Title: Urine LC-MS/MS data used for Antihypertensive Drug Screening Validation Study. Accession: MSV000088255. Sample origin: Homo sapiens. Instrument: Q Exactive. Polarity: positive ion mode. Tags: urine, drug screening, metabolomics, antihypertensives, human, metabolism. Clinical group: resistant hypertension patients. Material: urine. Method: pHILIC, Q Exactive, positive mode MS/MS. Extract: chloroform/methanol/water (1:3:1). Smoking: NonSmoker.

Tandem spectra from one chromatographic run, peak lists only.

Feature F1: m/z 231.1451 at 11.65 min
strong (>30%): 84.080 231.144
medium (5-30%): 67.055 86.096 109.076 126.102 127.086 130.087 144.113 214.119

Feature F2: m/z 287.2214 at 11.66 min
strong (>30%): 69.070 111.116
medium (5-30%): 53.003 55.055
weak (<5%): 50.046 75.890 178.219 266.704

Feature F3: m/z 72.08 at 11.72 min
strong (>30%): 72.081
medium (5-30%): 55.055 57.057
weak (<5%): 53.039 56.050

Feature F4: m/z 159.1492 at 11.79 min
strong (>30%): 72.081 159.149
medium (5-30%): 55.055 70.065 83.049 86.084 98.096 100.075 115.123 116.107

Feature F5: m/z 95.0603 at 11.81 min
strong (>30%): 53.998 54.034 95.060
medium (5-30%): 68.050
weak (<5%): 87.023

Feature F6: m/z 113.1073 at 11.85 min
strong (>30%): 70.065 96.081 113.107
medium (5-30%): 56.050 58.066 72.081 74.096 95.060
weak (<5%): 53.039 81.057

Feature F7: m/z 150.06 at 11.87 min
strong (>30%): 105.001 133.032
medium (5-30%): 58.995 73.028 77.005
weak (<5%): 61.011 87.026 89.005 122.060

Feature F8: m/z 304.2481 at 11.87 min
strong (>30%): 69.070 111.116
medium (5-30%): 53.003 55.055 199.169
weak (<5%): 71.049 83.086

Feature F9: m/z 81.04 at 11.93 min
strong (>30%): 53.998 54.034
medium (5-30%): 65.018

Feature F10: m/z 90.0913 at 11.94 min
strong (>30%): 72.081 90.091
medium (5-30%): 70.065
weak (<5%): 55.055

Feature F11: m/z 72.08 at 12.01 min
strong (>30%): 72.081
medium (5-30%): 55.055 57.058
weak (<5%): 53.039 56.050

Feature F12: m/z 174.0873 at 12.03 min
strong (>30%): 70.065 114.055
medium (5-30%): 60.056 68.050 71.049 174.087
weak (<5%): 69.033 86.060

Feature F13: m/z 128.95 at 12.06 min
strong (>30%): 83.061
medium (5-30%): 56.050

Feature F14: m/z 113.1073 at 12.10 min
strong (>30%): 70.065 96.081 113.107
medium (5-30%): 58.066 72.080 81.057
weak (<5%): 53.039 56.050 79.054 95.060

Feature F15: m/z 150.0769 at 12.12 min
strong (>30%): 150.077
medium (5-30%): 84.098 94.065 105.001 109.051 122.060
weak (<5%): 69.914

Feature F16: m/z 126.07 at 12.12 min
strong (>30%): 109.039 126.066
medium (5-30%): 81.045 95.024 109.076

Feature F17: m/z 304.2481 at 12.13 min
strong (>30%): 69.070 111.116
medium (5-30%): 55.054 199.168
weak (<5%): 53.003 83.085

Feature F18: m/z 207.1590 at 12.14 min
strong (>30%): 57.070 89.060
medium (5-30%): 55.054 101.096 124.087 133.086 151.098 165.115
weak (<5%): 106.905 107.070

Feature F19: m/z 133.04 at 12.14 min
strong (>30%): 90.055 91.058 133.044
medium (5-30%): 73.011 88.021 88.059
weak (<5%): 64.927 91.021 115.069

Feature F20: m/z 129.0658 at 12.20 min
strong (>30%): 83.060
medium (5-30%): 56.050 129.066

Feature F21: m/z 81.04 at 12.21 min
strong (>30%): 54.034
medium (5-30%): 53.998
weak (<5%): 67.087 75.012

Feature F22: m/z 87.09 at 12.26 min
strong (>30%): 70.065
medium (5-30%): 53.039 58.065 87.092

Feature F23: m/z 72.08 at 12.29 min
strong (>30%): 72.081
medium (5-30%): 55.055 57.057
weak (<5%): 53.039 56.050

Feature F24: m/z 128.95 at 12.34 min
strong (>30%): 83.060
medium (5-30%): 56.050 128.953
weak (<5%): 62.982

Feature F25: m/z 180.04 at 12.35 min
strong (>30%): 56.965
medium (5-30%): 97.991 105.033 116.002
weak (<5%): 134.012

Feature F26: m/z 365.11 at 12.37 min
strong (>30%): 185.043 203.053
medium (5-30%): 361.375
weak (<5%): 56.897 125.974 141.019 281.755

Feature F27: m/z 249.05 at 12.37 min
strong (>30%): 58.995 100.021 203.050
medium (5-30%): 116.017 128.953 146.027 162.022
weak (<5%): 56.050 86.990 249.053

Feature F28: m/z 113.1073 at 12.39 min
strong (>30%): 70.065 96.081 113.107
medium (5-30%): 58.066 81.057
weak (<5%): 53.039 55.054 56.050 72.081 95.060

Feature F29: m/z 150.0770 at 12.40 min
strong (>30%): 150.077
medium (5-30%): 86.060 102.104 109.010 122.060
weak (<5%): 50.079

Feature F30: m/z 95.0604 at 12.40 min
strong (>30%): 53.998 54.034 95.060
medium (5-30%): 68.050
weak (<5%): 78.034

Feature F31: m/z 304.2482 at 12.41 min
strong (>30%): 69.070 111.116
medium (5-30%): 53.003 55.055 199.169

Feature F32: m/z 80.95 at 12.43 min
strong (>30%): 53.998 54.034
medium (5-30%): 80.948
weak (<5%): 60.888

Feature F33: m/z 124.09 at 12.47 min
strong (>30%): 124.086
medium (5-30%): 82.945 83.061 96.044

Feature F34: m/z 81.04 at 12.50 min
strong (>30%): 53.998 54.034

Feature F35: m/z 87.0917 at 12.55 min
strong (>30%): 70.065
medium (5-30%): 53.039 58.066 87.092

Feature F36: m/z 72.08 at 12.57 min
strong (>30%): 72.081
medium (5-30%): 55.055 57.057
weak (<5%): 53.039 56.050

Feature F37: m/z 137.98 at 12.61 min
strong (>30%): 94.066 95.060 110.061
medium (5-30%): 76.040 96.957 114.155

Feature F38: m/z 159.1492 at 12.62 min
strong (>30%): 72.081 159.149
medium (5-30%): 55.054 70.065 83.049 86.084 98.096 100.075 115.123 116.107

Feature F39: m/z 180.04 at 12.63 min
strong (>30%): 56.965
medium (5-30%): 97.991 105.034 116.002
weak (<5%): 134.012

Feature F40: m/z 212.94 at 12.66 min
strong (>30%): 128.954
medium (5-30%): 58.066 62.982 123.011 124.015
weak (<5%): 59.069 70.065 73.085 88.075 161.821

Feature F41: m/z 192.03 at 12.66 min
strong (>30%): 58.995 100.021 146.026
medium (5-30%): 53.984 88.039 94.936 109.967 143.072 146.060 167.103

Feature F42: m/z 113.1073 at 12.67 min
strong (>30%): 70.065 96.081 113.107
medium (5-30%): 56.050 58.066 81.057
weak (<5%): 53.039 72.081 79.054 95.060

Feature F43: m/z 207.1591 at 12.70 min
strong (>30%): 57.070 89.060
medium (5-30%): 55.055 101.096 107.060 107.070 124.087 133.086 151.096

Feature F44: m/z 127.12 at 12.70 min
strong (>30%): 84.081
medium (5-30%): 58.066 127.123

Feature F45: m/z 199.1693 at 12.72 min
strong (>30%): 69.070 111.116
medium (5-30%): 53.003 55.054 181.073
weak (<5%): 71.049 83.086

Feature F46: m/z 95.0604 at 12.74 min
strong (>30%): 53.998 54.034 95.060
medium (5-30%): 68.050

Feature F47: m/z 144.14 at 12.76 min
strong (>30%): 72.081
medium (5-30%): 73.084 100.112 101.116 144.139
weak (<5%): 55.054 58.066 84.081 98.096

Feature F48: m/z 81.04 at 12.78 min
strong (>30%): 54.034
medium (5-30%): 53.998
weak (<5%): 53.002

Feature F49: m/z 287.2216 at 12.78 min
strong (>30%): 69.070 111.117
medium (5-30%): 53.002 55.054 127.898 137.059 166.085 268.301

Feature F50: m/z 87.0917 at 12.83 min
strong (>30%): 70.065
medium (5-30%): 53.039 58.066 87.092

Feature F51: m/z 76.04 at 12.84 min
strong (>30%): 58.065 59.073
medium (5-30%): 51.682 56.865 57.450 65.401 65.902 66.307

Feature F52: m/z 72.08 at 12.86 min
strong (>30%): 72.081
medium (5-30%): 55.055 57.057
weak (<5%): 53.039 56.050

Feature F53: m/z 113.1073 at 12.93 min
strong (>30%): 70.065 96.081 113.107
medium (5-30%): 53.039 58.066 81.057
weak (<5%): 56.050 72.080 94.065 95.060

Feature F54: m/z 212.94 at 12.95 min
strong (>30%): 128.954
medium (5-30%): 58.065 62.982 168.070
weak (<5%): 59.069 72.081 73.084 88.075 123.011 124.015

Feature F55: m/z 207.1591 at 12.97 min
strong (>30%): 89.060
medium (5-30%): 55.054 57.070 83.085 101.096 133.086 165.113
weak (<5%): 81.954 98.047 151.096

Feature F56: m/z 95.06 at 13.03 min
strong (>30%): 53.998 54.034 95.060
medium (5-30%): 68.050

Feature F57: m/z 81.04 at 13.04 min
strong (>30%): 53.998 54.034

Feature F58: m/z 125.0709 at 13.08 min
strong (>30%): 96.068 97.076 125.070
medium (5-30%): 81.045 95.060

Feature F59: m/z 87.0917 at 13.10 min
strong (>30%): 70.065
medium (5-30%): 53.039 58.066 87.092

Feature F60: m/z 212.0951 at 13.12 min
strong (>30%): 212.096
medium (5-30%): 58.065 72.081 90.091 123.011
weak (<5%): 53.002 59.049 70.065 88.075 168.068
